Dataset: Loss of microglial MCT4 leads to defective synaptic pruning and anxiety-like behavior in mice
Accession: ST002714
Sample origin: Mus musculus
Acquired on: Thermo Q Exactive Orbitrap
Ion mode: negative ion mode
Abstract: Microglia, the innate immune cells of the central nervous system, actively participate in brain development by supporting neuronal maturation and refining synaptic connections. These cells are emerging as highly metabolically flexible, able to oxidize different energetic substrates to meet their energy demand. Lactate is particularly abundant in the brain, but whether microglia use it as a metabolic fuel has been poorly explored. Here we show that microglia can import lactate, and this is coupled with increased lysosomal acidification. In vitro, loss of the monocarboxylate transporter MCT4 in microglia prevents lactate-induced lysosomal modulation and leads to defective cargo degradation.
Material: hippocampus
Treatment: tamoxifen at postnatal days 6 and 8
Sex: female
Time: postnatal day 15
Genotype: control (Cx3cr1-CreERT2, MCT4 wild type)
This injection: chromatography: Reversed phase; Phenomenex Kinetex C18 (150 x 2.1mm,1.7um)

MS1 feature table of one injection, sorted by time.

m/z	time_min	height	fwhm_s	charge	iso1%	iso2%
93.945	1.59	5.9e3	46	-	-	-
224.973	1.59	5.5e3	22	-	-	-
204.951	1.59	5.1e3	18	-	-	-
232.946	1.59	5.0e3	17	-	-	-
239.899	1.59	4.6e3	12	-	-	-
226.948	1.59	4.0e3	14	-	-	-
258.923	1.59	3.9e3	4	-	-	-
218.925	1.59	3.7e3	4	-	-	-
167.019	1.59	3.6e3	5	-	-	-
92.973	1.59	3.5e3	8	-	-	-
80.024	1.59	3.3e3	5	-	-	-
136.039	1.59	2.9e3	6	-	-	-
228.964	1.59	1.6e4	40	-	-	-
256.926	1.59	6.6e3	48	-	-	-
179.946	1.59	6.0e3	46	-	-	-
108.936	1.59	3.5e3	10	-	-	-
189.013	1.59	3.5e3	7	-	-	-
299.098	1.59	3.4e3	6	-	-	-
179.056	1.59	3.0e3	7	-	-	-
109.003	1.59	3.0e3	5	-	-	-
252.925	1.60	3.8e3	6	-	-	-
267.894	1.60	3.5e3	11	-	-	-
174.991	1.61	8.8e4	47	1	5	-
161.979	1.61	8.9e3	40	-	-	-
132.943	1.61	7.7e3	25	-	-	-
262.939	1.61	6.0e3	17	-	-	-
200.968	1.61	5.6e3	45	-	-	-
280.920	1.61	4.5e3	7	-	-	-
202.995	1.61	4.0e3	8	-	-	-
83.026	1.61	3.7e3	5	-	-	-
143.914	1.61	3.5e3	8	-	-	-
153.912	1.62	1.2e4	45	-	-	-
196.905	1.62	1.1e4	35	-	-	-
248.924	1.62	9.2e3	14	-	-	-
152.914	1.62	7.0e3	36	-	-	-
260.941	1.62	7.0e3	11	-	-	-
212.932	1.62	6.4e3	29	-	-	-
146.996	1.62	6.2e3	9	-	-	-
198.900	1.62	4.8e3	28	-	-	-
155.960	1.62	3.4e3	4	-	-	-
161.912	1.62	3.3e3	3	-	-	-
242.911	1.63	6.9e3	40	-	-	-
346.960	1.63	6.2e3	10	-	-	-
161.011	1.63	5.1e3	26	-	-	-
131.983	1.64	7.1e3	22	-	-	-
118.927	1.64	7.0e3	7	-	-	-
141.984	1.64	6.0e3	50	-	-	-
164.968	1.64	5.4e3	24	-	-	-
309.905	1.64	5.3e3	14	-	-	-
112.998	1.64	4.7e3	39	-	-	-
330.983	1.64	3.8e3	4	-	-	-
208.945	1.64	3.6e3	6	-	-	-
187.097	1.64	1.3e4	16	-	-	-
140.034	1.64	5.5e3	54	-	-	-
304.950	1.64	5.1e3	14	-	-	-
91.920	1.64	5.0e3	22	-	-	-
188.979	1.64	3.8e3	42	-	-	-
98.023	1.65	8.1e4	5	-	-	-
290.934	1.65	1.3e4	9	-	-	-
90.922	1.65	6.9e3	14	-	-	-
274.957	1.65	6.1e3	8	-	-	-
274.932	1.65	5.5e3	11	-	-	-
294.891	1.65	3.5e3	8	-	-	-
244.982	1.65	3.1e3	4	-	-	-
74.023	1.66	8.8e4	13	-	-	-
224.938	1.66	4.7e4	36	-	-	-
132.980	1.66	4.6e4	3	-	-	-
276.919	1.66	1.3e4	9	-	-	-
240.981	1.66	7.8e3	12	-	-	-
200.880	1.66	7.6e3	38	-	-	-
138.055	1.66	7.1e3	4	-	-	-
219.006	1.66	5.7e3	20	-	-	-
204.966	1.66	4.8e3	6	-	-	-
308.907	1.66	4.2e3	4	-	-	-
161.947	1.66	3.9e3	4	-	-	-
175.963	1.66	3.8e3	6	-	-	-
360.976	1.66	3.7e3	5	-	-	-
135.030	1.67	7.6e4	3	-	-	-
150.953	1.67	9.1e3	38	-	-	-
137.939	1.67	9.1e3	9	-	-	-
108.922	1.67	7.6e3	13	-	-	-
302.952	1.67	7.4e3	9	-	-	-
188.962	1.67	6.3e3	11	-	-	-
188.980	1.67	6.3e3	12	-	-	-
144.953	1.67	4.6e3	3	-	-	-
173.997	1.67	4.4e3	4	-	-	-
323.884	1.67	4.4e3	6	-	-	-
282.936	1.67	4.3e3	7	-	-	-
188.964	1.67	4.3e3	9	-	-	-
202.996	1.67	4.2e3	7	-	-	-
171.019	1.67	3.7e3	20	-	-	-
138.928	1.67	3.4e3	4	-	-	-
153.066	1.67	3.4e3	6	-	-	-
130.982	1.68	5.6e4	25	-	-	-
156.990	1.68	3.4e4	7	-	-	-
214.948	1.68	2.9e4	10	-	-	-
112.986	1.68	2.5e4	21	-	-	-
121.941	1.68	1.4e4	17	-	-	-
107.925	1.68	1.3e4	18	-	-	-
337.900	1.68	6.5e3	7	-	-	-
316.967	1.68	5.5e3	9	-	-	-
351.915	1.68	5.5e3	8	-	-	-
130.058	1.68	4.4e3	9	-	-	-
311.896	1.68	3.9e3	5	-	-	-
142.974	1.69	4.1e4	9	-	-	-
180.032	1.69	2.1e4	2	-	-	-
106.927	1.69	1.9e4	18	-	-	-
100.963	1.69	1.9e4	4	-	-	-
91.002	1.69	1.6e4	28	-	-	-
131.070	1.69	1.1e4	22	-	-	-
165.931	1.69	1.1e4	14	-	-	-
136.931	1.69	1.0e4	14	-	-	-
130.956	1.69	9.0e3	8	-	-	-
226.965	1.69	8.0e3	7	-	-	-
295.889	1.69	6.8e3	10	-	-	-
336.902	1.69	6.1e3	6	-	-	-
288.936	1.69	5.2e3	9	-	-	-
230.922	1.69	5.1e3	3	-	-	-
147.920	1.69	4.9e3	8	-	-	-
258.917	1.69	4.4e3	3	-	-	-
122.958	1.69	4.2e3	20	-	-	-
148.938	1.69	3.9e3	11	-	-	-
168.951	1.69	3.8e3	3	-	-	-
164.020	1.70	7.8e4	2	-	-	-
123.055	1.70	3.1e4	62	-	-	-
170.081	1.70	1.7e4	3	-	-	-
145.086	1.70	1.2e4	4	-	-	-
150.041	1.70	1.1e4	2	-	-	-
137.023	1.70	1.1e4	6	-	-	-
227.092	1.70	8.0e3	5	-	-	-
174.963	1.70	6.5e3	6	-	-	-
261.914	1.70	6.2e3	7	-	-	-
235.978	1.70	5.6e3	26	-	-	-
197.081	1.70	5.6e3	3	-	-	-
171.065	1.70	5.3e3	7	-	-	-
260.902	1.70	4.8e3	17	-	-	-
136.039	1.70	4.7e3	3	-	-	-
108.055	1.70	4.5e3	4	-	-	-
272.933	1.70	4.1e3	4	-	-	-
92.973	1.70	3.7e3	3	-	-	-
271.070	1.71	8.3e4	2	-	-	-
157.086	1.71	6.4e4	5	1	8	-
215.128	1.71	4.3e4	2	-	-	-
143.070	1.71	3.9e4	40	-	-	-
130.991	1.71	2.3e4	2	-	-	-
287.150	1.71	1.8e4	2	-	-	-
215.092	1.71	1.2e4	15	-	-	-
107.035	1.71	1.0e4	7	-	-	-
189.112	1.71	1.0e4	2	-	-	-
215.009	1.71	9.8e3	11	-	-	-
159.938	1.71	9.2e3	6	-	-	-
229.107	1.71	7.3e3	4	-	-	-
145.051	1.71	7.1e3	2	-	-	-
199.918	1.71	6.2e3	42	-	-	-
238.912	1.71	6.0e3	6	-	-	-
175.061	1.71	4.6e3	4	-	-	-
156.065	1.71	4.5e3	27	-	-	-
178.965	1.71	4.0e3	6	-	-	-
130.094	1.71	4.0e3	8	-	-	-
159.101	1.71	6.7e4	3	-	-	-
133.051	1.71	2.6e4	2	-	-	-
201.112	1.71	1.4e4	5	-	-	-
289.129	1.71	1.0e4	3	-	-	-
243.123	1.71	7.7e3	6	-	-	-
283.155	1.71	7.1e3	3	-	-	-
194.988	1.71	6.6e3	7	-	-	-
231.123	1.71	6.5e3	3	-	-	-
121.998	1.71	5.3e3	4	-	-	-
181.086	1.71	4.5e3	2	-	-	-
153.091	1.71	4.2e3	5	-	-	-
289.945	1.71	4.2e3	13	-	-	-
183.102	1.72	2.2e4	3	-	-	-
149.993	1.72	1.8e4	2	-	-	-
199.097	1.72	1.0e4	7	-	-	-
155.106	1.72	9.3e3	7	-	-	-
273.134	1.72	8.1e3	15	-	-	-
165.055	1.72	6.0e3	2	-	-	-
260.916	1.72	5.0e3	7	-	-	-
115.919	1.73	9.6e4	17	1	13	-
160.934	1.73	2.6e4	6	-	-	-
127.111	1.73	2.0e4	2	-	-	-
227.128	1.73	1.6e4	5	-	-	-
237.062	1.73	7.4e3	4	-	-	-
211.097	1.73	6.1e3	3	-	-	-
236.096	1.74	8.1e4	1	-	-	-
227.041	1.74	7.7e4	3	-	-	-
234.064	1.74	6.6e4	1	-	-	-
167.019	1.74	4.7e4	3	-	-	-
244.997	1.74	2.8e4	3	-	-	-
159.083	1.74	1.7e4	3	-	-	-
301.165	1.74	1.5e4	2	-	-	-
225.113	1.74	1.1e4	5	-	-	-
199.169	1.74	1.1e4	30	-	-	-
257.139	1.74	9.8e3	8	-	-	-
189.066	1.74	9.1e3	2	-	-	-
142.050	1.74	7.6e3	57	-	-	-
211.060	1.74	7.5e3	2	-	-	-
239.128	1.74	7.3e3	2	-	-	-
183.138	1.74	7.3e3	3	-	-	-
111.044	1.74	4.5e3	15	-	-	-
